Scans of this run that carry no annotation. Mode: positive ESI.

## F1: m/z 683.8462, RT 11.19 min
(447.296 100), (679.459 91), (563.377 80), (438.292 80), (409.271 75)
(621.420 74), (505.336 74), (467.312 70), (389.252 64), (496.331 57)
(380.250 52), (117.097 51), (175.138 50), (680.465 44), (525.353 40)
(467.814 39), (233.179 33), (438.792 32), (313.202 30), (409.771 27)
(351.229 27), (622.422 27), (554.373 26), (496.835 26), (186.128 25)
(525.855 24), (371.246 23), (157.109 23)

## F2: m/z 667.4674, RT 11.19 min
(467.310 100), (447.295 97), (505.335 96), (438.292 92), (621.414 87)
(389.255 83), (409.269 75), (117.097 74), (563.377 68), (380.249 61)
(175.138 54), (554.375 54), (648.935 49), (226.956 45), (525.857 45)
(525.352 44), (496.333 43), (186.130 40), (526.353 40), (371.248 39)
(233.178 38), (313.203 37), (649.439 37), (351.228 36), (99.087 34)
(331.214 33), (496.841 32)

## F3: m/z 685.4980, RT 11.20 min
(447.296 100), (679.461 86), (505.337 77), (389.253 73), (621.418 72)
(563.378 71), (409.270 70), (438.291 69), (467.312 66), (117.097 62)
(380.250 57), (496.331 50), (175.138 41), (525.353 36), (680.463 34)
(233.179 32), (467.812 31), (622.422 31), (554.373 30), (313.202 29)
(438.792 29), (409.772 29), (496.833 29), (186.129 28), (525.858 27)
(157.109 23), (99.086 23), (351.229 22)

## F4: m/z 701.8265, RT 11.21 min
(117.096 100), (447.295 90), (431.283 84), (409.269 82), (679.460 81)
(433.280 77), (438.293 77), (467.312 76), (389.252 74), (489.322 70)
(505.335 68), (402.260 66), (563.378 65), (496.333 64), (460.304 62)
(621.420 60), (665.446 58), (375.239 55), (491.322 55), (518.347 52)
(380.250 52), (99.086 50), (525.355 49), (373.240 47), (157.126 45)
(607.403 45), (175.138 45), (467.815 41)

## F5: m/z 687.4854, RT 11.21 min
(438.291 100), (679.461 95), (447.295 92), (467.312 88), (621.420 87)
(409.270 87), (505.337 81), (389.253 73), (496.332 69), (563.378 66)
(380.250 61), (117.097 59), (525.353 55), (175.138 50), (438.793 47)
(467.811 43), (409.774 42), (680.463 40), (496.834 39), (685.709 37)
(554.373 37), (186.129 34), (371.243 33), (313.203 32), (351.229 30)
(564.382 30), (685.957 29), (157.110 28)

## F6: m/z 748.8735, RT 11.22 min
(117.096 100), (447.296 92), (157.125 83), (233.180 78), (175.136 77)
(621.426 76), (409.272 66), (533.352 63), (737.500 61), (505.339 61)
(563.377 61), (389.254 60), (679.458 58), (405.250 57), (115.081 56)
(496.335 55), (438.296 55), (87.051 54), (417.266 54), (463.291 50)
(504.331 50), (467.308 49), (475.311 48), (533.853 47), (99.087 47)
(579.376 46), (637.415 45), (521.330 43)

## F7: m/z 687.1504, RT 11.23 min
(447.295 100), (467.312 95), (438.292 93), (679.461 92), (505.337 85)
(621.419 84), (389.254 79), (409.270 71), (563.378 69), (496.332 64)
(380.249 54), (438.793 49), (525.354 48), (117.097 47), (175.138 44)
(467.814 40), (680.466 38), (496.834 37), (351.229 34), (409.772 34)
(622.422 34), (554.374 33), (313.203 32), (371.243 30), (525.855 29)
(186.130 28), (157.109 27), (233.179 26)

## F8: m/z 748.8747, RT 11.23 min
(117.097 100), (175.138 63), (446.290 59), (438.290 57), (447.294 49)
(505.338 49), (737.503 49), (679.465 48), (563.381 47), (475.306 44)
(504.331 43), (157.128 43), (533.352 42), (417.271 41), (389.253 41)
(695.454 40), (463.290 36), (388.247 34), (637.411 34), (591.393 34)
(405.248 33), (521.330 33), (621.417 32), (186.129 32), (579.375 32)
(438.793 31), (496.334 31), (233.181 30)

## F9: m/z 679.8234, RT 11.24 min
(447.295 100), (621.420 98), (117.097 90), (505.336 82), (389.255 71)
(175.138 70), (409.271 70), (438.291 66), (563.378 63), (467.311 48)
(233.179 43), (496.332 39), (380.248 37), (99.087 34), (371.244 34)
(108.093 33), (157.126 31), (186.130 30), (313.202 30), (525.356 29)
(554.374 27), (438.793 27), (115.081 26), (496.836 25), (677.412 23)
(622.425 22), (331.214 21), (448.298 21)

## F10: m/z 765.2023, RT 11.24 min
(389.256 100), (381.239 94), (679.464 93), (737.503 93), (497.322 89)
(555.363 87), (175.138 86), (563.379 84), (467.305 82), (439.280 81)
(496.328 78), (739.497 77), (438.288 76), (447.297 75), (621.421 75)
(468.308 74), (410.259 72), (525.353 70), (380.246 70), (117.096 68)
(177.120 65), (439.787 65), (526.345 64), (133.091 63), (505.338 60)
(99.087 60), (391.236 59), (623.401 58)

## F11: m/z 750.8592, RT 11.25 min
(447.295 100), (117.096 94), (446.288 85), (175.139 84), (737.502 83)
(504.330 82), (417.269 81), (475.311 78), (679.463 73), (157.128 71)
(388.248 71), (467.311 69), (505.332 68), (438.292 67), (496.334 65)
(563.375 61), (389.251 59), (463.290 59), (475.812 58), (446.790 58)
(621.419 57), (533.853 56), (533.349 56), (424.273 53), (380.249 52)
(99.087 52), (738.517 51), (233.179 51)

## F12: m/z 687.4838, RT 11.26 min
(687.474 100), (447.296 13), (679.462 12), (409.272 12), (438.292 12)
(467.313 12), (621.421 11), (389.255 11), (563.379 10), (505.337 10)
(496.333 10), (380.250 8), (525.354 8), (117.097 7), (467.814 7)
(438.794 6), (175.138 6), (554.376 5), (496.836 5), (685.710 5)
(680.463 5), (409.772 5), (685.958 5), (186.129 4), (685.454 4)
(380.752 4), (313.202 4), (525.855 4)

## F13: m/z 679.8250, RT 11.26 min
(447.297 100), (505.338 85), (389.255 84), (563.378 80), (175.139 80)
(621.421 72), (117.097 70), (467.312 65), (409.271 55), (438.292 55)
(496.332 49), (233.181 38), (380.250 37), (157.128 36), (525.354 33)
(371.245 33), (108.091 31), (313.204 30), (438.796 30), (554.377 29)
(99.087 28), (331.214 27), (87.051 26), (467.816 24), (157.109 24)
(409.775 24), (115.081 23), (506.342 23)

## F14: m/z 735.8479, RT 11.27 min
(735.838 100), (687.144 8), (482.317 7), (438.294 7), (467.313 7)
(447.296 7), (453.295 6), (679.459 6), (686.807 6), (117.097 5)
(709.470 5), (621.417 5), (419.263 5), (395.255 5), (389.254 5)
(157.128 5), (496.333 4), (424.273 4), (563.374 4), (175.138 4)
(380.247 4), (409.270 4), (477.307 4), (525.353 4), (505.336 4)
(687.473 4), (511.337 4), (233.180 4)

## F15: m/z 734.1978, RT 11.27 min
(687.144 100), (447.296 93), (482.319 91), (117.096 90), (686.804 89)
(453.297 82), (175.138 81), (395.257 80), (467.311 78), (409.273 77)
(621.423 77), (424.278 73), (380.249 70), (438.293 70), (651.430 69)
(419.265 69), (505.339 69), (477.305 66), (679.465 66), (496.331 64)
(511.338 63), (709.469 59), (563.380 56), (540.361 55), (186.131 52)
(389.257 50), (366.231 49), (569.380 48)

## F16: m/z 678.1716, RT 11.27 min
(674.952 100), (674.703 99), (447.296 86), (409.272 71), (438.291 68)
(389.254 66), (117.097 66), (675.204 64), (467.313 64), (496.333 62)
(505.336 59), (563.378 58), (175.138 56), (675.454 52), (525.354 51)
(621.421 50), (380.249 47), (467.815 33), (233.180 32), (438.794 30)
(331.212 29), (313.205 28), (99.086 27), (496.837 25), (186.127 25)
(157.128 24), (115.081 23), (612.415 23)

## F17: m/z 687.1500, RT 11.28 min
(687.140 100), (447.296 9), (679.462 9), (438.291 8), (621.419 8)
(505.337 8), (409.272 7), (467.312 7), (563.377 7), (389.255 7)
(496.332 6), (380.251 6), (117.097 5), (525.354 5), (467.814 4)
(438.792 4), (175.138 3), (680.466 3), (409.772 3), (496.835 3)
(371.245 3), (351.230 3), (186.129 3), (685.456 3), (554.375 3)
(313.203 3), (622.423 2), (331.213 2)

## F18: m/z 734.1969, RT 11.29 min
(117.097 100), (175.138 70), (482.316 70), (438.289 66), (233.179 63)
(686.806 62), (679.463 57), (687.479 55), (563.380 53), (709.473 53)
(424.276 53), (687.139 51), (651.427 51), (157.127 51), (453.297 50)
(395.253 49), (621.419 49), (447.296 48), (389.254 47), (115.081 47)
(186.129 47), (419.263 47), (477.305 44), (535.348 44), (409.270 43)
(467.311 41), (366.232 40), (351.230 40)

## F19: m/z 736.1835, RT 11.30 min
(736.173 100), (424.275 10), (117.097 9), (511.340 8), (438.290 8)
(467.312 8), (453.298 8), (409.269 8), (175.138 8), (679.463 7)
(709.473 7), (482.320 7), (361.223 7), (496.334 7), (687.137 6)
(540.361 6), (447.298 6), (621.422 6), (395.257 6), (686.809 6)
(505.336 6), (380.251 5), (419.263 5), (511.840 5), (593.389 5)
(482.820 5), (233.179 5), (453.798 5)

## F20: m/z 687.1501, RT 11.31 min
(447.296 100), (679.463 89), (467.312 88), (505.338 86), (438.290 84)
(621.419 81), (389.253 78), (409.271 76), (563.378 75), (496.334 66)
(380.249 54), (525.354 52), (117.097 51), (467.813 46), (496.835 38)
(438.793 38), (409.773 35), (175.138 34), (680.466 34), (313.202 32)
(525.854 32), (622.423 31), (554.374 30), (685.457 29), (186.130 28)
(554.876 26), (331.213 26), (351.228 26)

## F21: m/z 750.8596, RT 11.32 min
(438.292 100), (389.253 94), (446.292 83), (475.308 80), (621.419 75)
(737.501 74), (417.270 73), (504.332 73), (505.340 69), (447.297 66)
(467.310 62), (579.374 58), (117.098 58), (679.460 57), (157.127 54)
(563.374 50), (695.456 50), (533.354 48), (175.137 47), (637.411 45)
(446.791 44), (467.810 43), (409.274 42), (313.202 42), (521.329 41)
(525.353 41), (351.228 41), (496.329 40)

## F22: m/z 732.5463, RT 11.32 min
(453.297 100), (117.096 80), (447.296 79), (424.274 78), (175.138 70)
(511.340 64), (505.337 60), (438.292 58), (409.270 56), (709.470 54)
(651.430 53), (540.359 52), (679.461 52), (467.313 51), (395.255 47)
(482.316 46), (389.255 46), (621.418 46), (563.378 45), (419.263 44)
(477.303 43), (525.351 41), (115.082 41), (535.349 40), (157.127 39)
(361.224 39), (686.806 39), (99.086 38)

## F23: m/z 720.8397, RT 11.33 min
(467.313 100), (431.282 93), (438.291 91), (175.138 88), (447.297 82)
(679.466 80), (460.303 79), (505.335 79), (701.474 75), (489.321 68)
(621.418 66), (491.323 66), (525.352 65), (701.815 64), (433.273 64)
(389.253 63), (703.232 62), (665.450 61), (117.097 60), (607.407 59)
(380.252 58), (496.333 53), (563.382 53), (467.820 51), (186.130 47)
(547.364 47), (549.360 46), (179.119 44)

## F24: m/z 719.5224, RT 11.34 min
(117.097 100), (679.464 81), (505.339 71), (433.281 69), (438.290 68)
(447.295 68), (175.138 64), (496.335 62), (409.272 62), (99.087 58)
(607.401 57), (563.379 55), (467.315 55), (489.325 55), (380.248 53)
(547.370 50), (233.179 50), (375.240 45), (460.304 45), (716.484 45)
(389.254 44), (665.442 44), (621.415 43), (186.130 43), (402.266 42)
(157.128 42), (549.358 40), (717.485 40)

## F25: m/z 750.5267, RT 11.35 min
(438.289 100), (409.272 95), (475.307 95), (504.329 90), (175.137 85)
(496.324 82), (679.470 81), (737.503 80), (533.354 77), (417.269 76)
(621.418 75), (446.292 72), (117.096 70), (467.310 69), (388.249 68)
(447.295 67), (505.333 67), (686.810 65), (563.376 64), (359.227 63)
(637.418 63), (504.836 61), (405.249 60), (591.396 59), (467.817 58)
(186.128 56), (389.255 56), (562.372 54)

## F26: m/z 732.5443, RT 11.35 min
(409.273 100), (482.320 95), (511.337 95), (424.276 92), (505.337 92)
(117.096 89), (447.299 88), (453.297 86), (389.255 86), (477.306 86)
(709.471 85), (186.131 84), (679.461 83), (563.378 80), (621.425 76)
(467.311 74), (175.137 72), (395.253 69), (438.293 68), (99.086 64)
(419.266 63), (482.820 63), (540.360 61), (380.249 61), (651.434 60)
(706.487 59), (569.374 58), (593.387 58)

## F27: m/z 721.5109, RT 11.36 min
(117.096 100), (467.313 98), (433.282 90), (447.293 89), (518.346 86)
(402.263 85), (489.323 85), (460.305 82), (679.462 78), (438.293 77)
(431.283 76), (547.371 71), (175.139 69), (389.253 64), (233.179 63)
(621.416 60), (496.331 57), (505.333 56), (607.404 55), (409.269 54)
(525.357 52), (375.238 52), (313.202 51), (467.813 48), (157.127 48)
(665.446 47), (491.323 45), (554.376 42)

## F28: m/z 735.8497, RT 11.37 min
(735.839 100), (117.097 6), (482.318 5), (447.297 5), (453.296 4)
(511.339 4), (424.276 4), (419.267 4), (409.272 4), (438.293 4)
(175.138 4), (157.128 4), (467.313 4), (505.337 4), (395.253 4)
(709.473 4), (380.250 4), (389.257 4), (496.335 4), (686.807 3)
(402.265 3), (651.430 3), (593.392 3), (679.464 3), (569.379 3)
(477.304 3), (431.280 3), (489.325 3)

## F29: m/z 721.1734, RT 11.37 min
(721.164 100), (117.098 6), (438.291 6), (389.255 6), (447.295 5)
(489.327 5), (431.285 5), (460.306 5), (563.378 5), (679.464 5)
(505.335 5), (433.281 5), (467.314 5), (402.262 4), (549.364 4)
(665.445 4), (621.421 4), (175.138 4), (409.274 4), (518.344 4)
(547.366 4), (491.319 4), (496.331 4), (373.242 4), (525.357 4)
(351.230 3), (375.240 3), (380.250 3)

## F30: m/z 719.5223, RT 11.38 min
(505.338 100), (489.325 95), (117.097 91), (679.460 84), (467.313 82)
(175.139 81), (460.307 81), (447.293 79), (563.377 76), (607.406 73)
(438.294 71), (518.346 71), (431.285 68), (402.266 67), (496.336 67)
(549.364 65), (409.272 65), (389.256 65), (380.251 61), (438.793 60)
(491.321 60), (621.421 60), (375.238 59), (547.365 58), (433.282 58)
(665.448 55), (233.181 51), (525.352 51)

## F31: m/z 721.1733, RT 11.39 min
(721.164 100), (117.096 7), (431.282 6), (447.296 6), (489.326 6)
(438.292 6), (402.264 6), (460.305 6), (505.338 5), (621.424 5)
(679.463 5), (433.283 5), (389.256 4), (518.346 4), (467.313 4)
(409.270 4), (186.130 4), (525.355 4), (491.322 4), (157.127 4)
(607.408 4), (665.449 4), (431.787 4), (380.252 3), (375.240 3)
(373.240 3), (175.139 3), (563.378 3)

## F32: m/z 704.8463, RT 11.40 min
(703.231 100), (447.296 84), (389.254 73), (467.313 70), (702.978 69)
(496.335 68), (438.292 67), (679.460 66), (701.816 66), (117.097 62)
(505.336 62), (409.271 60), (563.380 58), (380.250 57), (702.153 54)
(621.418 52), (686.806 50), (701.479 48), (525.357 42), (175.138 42)
(687.142 41), (467.816 35), (186.130 33), (87.052 33), (438.795 30)
(554.377 30), (409.773 28), (496.837 27)

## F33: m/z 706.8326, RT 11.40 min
(706.823 100), (438.292 15), (409.271 15), (447.297 14), (467.312 14)
(687.141 13), (496.336 13), (686.808 12), (679.463 12), (389.254 11)
(703.478 10), (621.421 10), (563.378 9), (505.339 9), (409.774 8)
(117.097 8), (703.227 8), (380.249 8), (525.354 8), (687.476 8)
(175.139 7), (703.733 7), (467.815 7), (313.203 7), (438.795 6)
(186.130 6), (554.375 6), (371.244 6)

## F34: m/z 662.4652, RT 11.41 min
(175.140 100), (117.097 98), (439.286 78), (555.367 77), (540.361 71)
(454.291 68), (431.283 68), (421.248 65), (476.303 64), (592.397 58)
(635.415 57), (505.334 57), (577.381 56), (519.343 54), (584.394 54)
(563.370 54), (374.236 54), (186.133 53), (599.393 53), (644.939 52)
(659.446 52), (504.839 51), (226.956 50), (403.254 50), (419.263 50)
(447.293 50), (477.306 50), (562.370 50)

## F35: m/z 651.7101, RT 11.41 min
(525.354 100), (417.268 62), (649.424 61), (438.285 60), (555.367 58)
(648.427 57), (649.186 55), (648.928 52), (504.326 50), (99.087 49)
(554.377 48), (446.285 47), (233.178 46), (533.849 45), (475.302 44)
(526.349 43), (467.313 43), (409.266 42), (621.411 42), (512.332 41)
(577.383 41), (584.388 41), (117.094 41), (89.067 40), (405.253 40)
(511.341 40), (591.386 38)

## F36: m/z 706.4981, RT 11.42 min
(706.488 100), (447.297 10), (467.314 9), (438.291 9), (679.461 9)
(409.272 9), (389.253 7), (496.335 7), (505.338 7), (621.419 7)
(563.379 7), (703.478 6), (703.228 6), (380.251 6), (175.139 6)
(117.097 6), (467.814 6), (525.354 6), (438.793 5), (186.130 4)
(496.837 4), (554.378 4), (371.245 4), (351.230 3), (680.465 3)
(702.977 3), (583.398 3), (525.853 3)

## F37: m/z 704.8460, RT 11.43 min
(447.297 100), (438.292 91), (467.314 84), (505.339 79), (703.230 77)
(563.381 77), (496.335 74), (679.463 74), (621.421 74), (389.256 70)
(409.270 66), (525.355 58), (117.097 58), (175.139 57), (380.253 56)
(186.130 54), (702.975 44), (554.376 44), (233.181 43), (467.813 37)
(701.820 34), (496.837 32), (438.796 31), (157.127 31), (409.772 30)
(99.087 30), (313.201 29), (371.244 29)

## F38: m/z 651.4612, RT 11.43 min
(649.428 100), (482.322 74), (541.354 69), (554.374 67), (417.267 64)
(345.209 58), (133.092 56), (453.294 55), (519.336 51), (554.884 49)
(446.287 47), (649.194 46), (405.248 45), (562.374 45), (389.257 44)
(438.296 44), (595.373 44), (424.275 43), (540.353 42), (475.813 42)
(606.398 42), (583.393 42), (496.333 41), (461.301 40), (497.320 40)
(637.424 40), (570.373 39), (439.788 39)

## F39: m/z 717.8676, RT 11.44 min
(447.296 100), (433.280 97), (431.283 88), (117.097 87), (460.305 78)
(438.292 76), (518.348 72), (489.325 71), (402.265 70), (491.323 68)
(409.274 68), (175.137 65), (665.445 65), (496.332 64), (563.378 63)
(549.364 62), (389.254 62), (505.338 60), (679.462 59), (621.419 55)
(467.312 53), (607.403 51), (375.238 45), (525.354 43), (547.372 43)
(380.248 43), (554.375 39), (714.234 39)

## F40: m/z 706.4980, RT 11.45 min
(706.488 100), (467.312 10), (447.295 9), (438.291 9), (679.461 8)
(496.334 8), (409.272 8), (389.254 8), (505.338 8), (621.420 7)
(563.378 6), (380.249 6), (525.352 6), (117.097 6), (175.138 5)
(438.794 5), (467.815 4), (496.836 4), (554.376 4), (409.772 4)
(351.230 4), (703.227 4), (313.203 4), (525.857 3), (680.466 3)
(186.130 3), (703.478 3), (371.244 3)

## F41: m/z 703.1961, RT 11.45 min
(438.292 100), (467.313 98), (679.461 90), (409.270 84), (496.334 82)
(447.296 80), (117.097 72), (621.418 71), (505.337 71), (389.255 66)
(563.379 64), (380.249 64), (525.355 60), (175.138 51), (409.772 51)
(467.816 43), (496.833 42), (186.130 36), (554.374 35), (525.854 35)
(438.796 35), (371.243 34), (233.180 32), (313.202 31), (380.751 31)
(351.228 30), (680.467 30), (564.384 29)

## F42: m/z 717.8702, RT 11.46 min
(489.325 100), (621.421 93), (117.097 92), (431.283 89), (460.304 89)
(447.298 84), (665.443 83), (438.291 77), (467.314 68), (433.284 68)
(402.262 64), (496.333 64), (505.337 64), (491.323 63), (389.256 62)
(380.251 61), (518.348 61), (175.138 58), (679.462 57), (409.271 57)
(115.082 54), (375.239 53), (233.180 53), (563.377 52), (186.126 50)
(549.363 50), (438.795 47), (547.366 47)

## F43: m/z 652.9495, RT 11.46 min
(651.441 100), (475.308 48), (496.330 42), (497.322 39), (540.359 38)
(533.354 37), (649.428 32), (447.294 32), (554.373 32), (133.092 31)
(562.368 30), (117.098 29), (460.304 29), (402.263 28), (583.900 28)
(175.139 28), (598.398 28), (482.318 26), (388.240 26), (504.840 26)
(518.345 26), (405.251 26), (476.296 25), (431.286 25), (233.178 24)
(489.336 24), (468.300 24), (461.291 23)

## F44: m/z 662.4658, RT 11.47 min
(389.251 100), (431.285 100), (641.929 96), (117.095 92), (467.312 86)
(554.367 83), (525.359 79), (438.287 78), (226.956 78), (87.051 75)
(133.093 74), (518.354 69), (659.195 69), (373.246 64), (660.192 62)
(157.126 61), (158.970 60), (349.180 59), (511.340 59), (659.708 58)
(563.377 53), (402.261 52), (409.265 52), (511.838 52), (547.368 52)
(451.277 51), (526.357 50), (175.138 48)

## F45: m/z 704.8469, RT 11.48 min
(447.295 100), (438.291 86), (505.336 84), (467.312 76), (563.377 74)
(679.460 73), (389.255 72), (621.420 72), (409.270 67), (496.332 65)
(117.097 60), (380.250 52), (525.354 48), (175.139 45), (554.372 38)
(438.792 38), (233.179 36), (186.129 36), (496.833 34), (703.228 33)
(409.771 32), (680.464 32), (371.244 30), (313.202 30), (467.812 29)
(525.852 29), (157.127 27), (622.423 27)

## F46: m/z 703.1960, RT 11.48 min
(447.295 100), (438.292 98), (409.270 85), (467.311 82), (679.460 80)
(505.336 78), (496.332 72), (389.255 72), (525.355 70), (563.380 70)
(621.420 68), (117.097 66), (380.250 63), (175.138 55), (554.375 46)
(438.791 42), (467.814 40), (186.129 38), (496.836 38), (409.772 37)
(351.228 35), (233.179 34), (525.855 30), (700.216 30), (700.469 28)
(313.203 27), (622.422 27), (680.469 26)

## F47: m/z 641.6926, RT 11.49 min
(453.299 100), (496.335 80), (467.311 71), (548.863 66), (540.362 64)
(366.236 63), (482.314 61), (175.138 60), (115.081 60), (511.337 60)
(395.255 59), (409.267 56), (525.358 54), (439.286 51), (476.308 50)
(389.245 49), (431.279 49), (447.291 48), (388.244 48), (438.286 46)
(99.087 46), (569.877 45), (598.900 45), (562.363 45), (504.330 44)
(547.366 44), (417.769 43), (583.399 43)

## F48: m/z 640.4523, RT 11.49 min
(489.324 100), (511.332 98), (447.291 98), (540.359 83), (475.311 78)
(605.406 78), (555.361 74), (554.373 72), (482.315 72), (395.250 69)
(460.306 66), (417.270 64), (453.291 64), (525.349 63), (409.271 58)
(419.261 57), (377.218 56), (598.403 56), (482.821 55), (569.381 54)
(424.274 54), (475.810 53), (352.214 51), (446.284 51), (175.138 51)
(361.218 51), (518.343 51), (497.316 50)

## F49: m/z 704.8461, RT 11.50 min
(679.462 100), (447.296 99), (467.315 94), (505.338 92), (438.293 91)
(621.418 89), (563.381 85), (409.272 83), (389.256 80), (496.334 71)
(117.097 67), (380.250 63), (525.355 62), (438.793 53), (409.775 46)
(554.378 45), (496.835 44), (467.814 42), (175.139 40), (680.465 39)
(186.130 36), (313.203 33), (525.858 33), (583.398 33), (371.244 33)
(233.180 31), (157.126 29), (506.342 29)

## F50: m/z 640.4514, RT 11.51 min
(467.313 100), (424.280 82), (511.344 75), (439.284 65), (453.298 65)
(621.415 65), (482.320 64), (525.336 64), (637.418 63), (489.325 63)
(438.294 59), (475.310 58), (569.380 58), (638.418 58), (467.818 57)
(395.253 57), (157.125 55), (554.372 54), (389.254 54), (563.373 53)
(576.390 53), (598.907 51), (562.376 51), (447.292 51), (405.245 49)
(534.347 48), (388.249 47), (151.088 47)

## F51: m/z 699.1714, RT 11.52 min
(447.296 100), (117.097 71), (467.313 68), (679.463 67), (438.294 67)
(505.339 65), (389.257 65), (563.381 65), (175.138 58), (621.419 56)
(233.179 50), (380.253 46), (409.271 43), (496.334 38), (525.355 38)
(351.231 30), (467.816 30), (157.128 30), (371.245 29), (496.839 28)
(313.203 27), (438.797 27), (186.129 26), (99.086 26), (87.050 25)
(506.342 24), (115.081 24), (680.469 23)

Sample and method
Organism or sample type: Mus musculus
Acquired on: impact
Extract: 50% methanol
Health: Chagas disease (infected)
Infection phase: pre
Latitude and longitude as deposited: 32.84 N, 117.26 W
Material: feces
Time: day 0 post-infection
Method: LC-MS C18 positive ESI, maXis Impact
Treatment: Trypanosoma cruzi infection (CL+Luc)
Accession: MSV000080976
